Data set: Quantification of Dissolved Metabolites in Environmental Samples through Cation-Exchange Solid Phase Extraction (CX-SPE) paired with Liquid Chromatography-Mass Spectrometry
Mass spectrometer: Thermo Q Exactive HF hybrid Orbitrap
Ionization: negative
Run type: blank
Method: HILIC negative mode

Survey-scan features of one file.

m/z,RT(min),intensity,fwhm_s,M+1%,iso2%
161.893,15.93,7.0e4,21,-,-
172.983,15.95,8.5e4,16,-,-
61.027,15.97,6.1e4,23,-,-
259.003,15.98,6.0e4,12,-,-
61.115,16.01,1.8e5,8,-,-
139.006,16.06,7.8e4,20,-,-
212.132,16.08,6.2e4,56,-,-
229.084,16.10,6.5e4,6,-,-
227.123,16.10,4.7e4,114,-,-
61.005,16.16,4.3e4,20,-,-
116.982,16.20,5.8e4,46,-,-
147.056,16.20,4.1e4,66,-,-
111.019,16.21,1.3e5,4,-,-
258.921,16.21,5.7e4,52,-,-
232.084,16.21,5.0e4,8,-,-
161.009,16.23,1.0e5,14,-,-
117.018,16.24,2.9e5,15,-,-
61.996,16.24,2.4e5,17,-,-
214.081,16.26,2.0e5,16,-,-
115.075,16.26,1.3e5,96,-,-
135.894,16.26,3.9e4,27,-,-
272.884,16.28,1.5e5,23,-,-
116.465,16.28,8.6e4,15,-,-
192.911,16.28,6.7e4,25,-,-
273.883,16.29,5.2e4,19,-,-
182.047,16.29,4.1e4,29,-,-
117.928,16.31,2.6e5,27,13,-
134.894,16.31,2.3e5,23,-,-
195.906,16.31,2.0e5,27,-,-
118.926,16.31,8.4e4,21,-,-
136.891,16.31,8.3e4,28,-,-
196.903,16.31,7.2e4,10,-,-
139.937,16.31,5.6e4,30,-,-
235.122,16.31,4.3e4,60,-,-
99.925,16.33,1.2e5,30,-,-
114.933,16.36,1.1e5,26,-,-
61.027,16.36,5.4e4,5,-,-
137.940,16.38,2.8e5,84,-,-
109.941,16.38,5.7e4,65,-,-
133.040,16.39,9.1e4,6,-,-
110.071,16.39,4.2e4,20,-,-
61.027,16.46,6.7e4,16,-,-
116.933,16.47,5.1e4,32,-,-
212.019,16.49,6.2e4,26,-,-
61.996,16.51,2.7e5,10,-,-
214.080,16.51,2.1e5,43,10,-
181.976,16.51,1.7e5,14,-,-
191.019,16.51,1.7e5,334,-,-
96.984,16.51,9.6e4,311,-,-
272.019,16.51,5.3e4,58,-,-
191.093,16.52,7.3e4,30,-,-
172.051,16.52,4.3e4,14,-,-
117.091,16.52,4.0e4,50,-,-
61.017,16.56,1.0e5,11,-,-
176.057,16.57,4.4e4,57,-,-
215.094,16.57,3.9e4,7,-,-
136.942,16.59,1.7e5,64,-,-
157.086,16.59,4.0e4,74,-,-
144.988,16.61,1.2e5,15,-,-
312.012,16.61,6.2e4,26,-,-
255.988,16.61,5.8e4,19,-,-
110.939,16.62,1.0e5,26,-,-
122.035,16.64,2.9e5,5,-,-
61.001,16.64,2.4e5,3,-,-
218.068,16.64,4.1e4,55,-,-
256.086,16.65,4.3e4,29,-,-
97.003,16.67,4.4e4,43,-,-
96.976,16.69,3.0e5,4,-,-
212.131,16.69,6.6e4,8,-,-
96.976,16.74,3.1e5,4,-,-
298.914,16.77,5.1e4,35,-,-
229.084,16.77,4.3e4,25,-,-
131.993,16.80,1.2e5,14,-,-
61.004,16.84,6.5e4,29,-,-
164.065,16.85,5.3e4,17,-,-
168.077,16.87,4.2e4,15,-,-
112.003,16.87,4.0e4,16,-,-
213.966,16.89,6.0e4,11,-,-
96.056,16.90,1.4e5,67,-,-
146.035,16.90,1.3e5,13,-,-
140.046,16.90,1.1e5,12,-,-
120.019,16.90,1.1e5,10,-,-
165.077,16.90,9.8e4,10,-,-
161.083,16.90,9.6e4,15,-,-
174.067,16.90,9.4e4,10,-,-
200.094,16.90,8.7e4,13,-,-
237.089,16.90,7.0e4,19,-,-
135.030,16.90,6.9e4,22,-,-
155.036,16.90,6.1e4,9,-,-
168.041,16.90,5.8e4,8,-,-
219.088,16.90,5.7e4,8,-,-
148.062,16.90,5.0e4,20,-,-
206.068,16.90,4.9e4,7,-,-
143.035,16.90,4.6e4,24,-,-
156.041,16.90,4.4e4,30,-,-
188.094,16.90,4.4e4,10,-,-
226.073,16.90,4.4e4,15,-,-
207.088,16.90,4.3e4,33,-,-
112.051,16.90,4.2e4,16,-,-
153.030,16.90,4.2e4,81,-,-
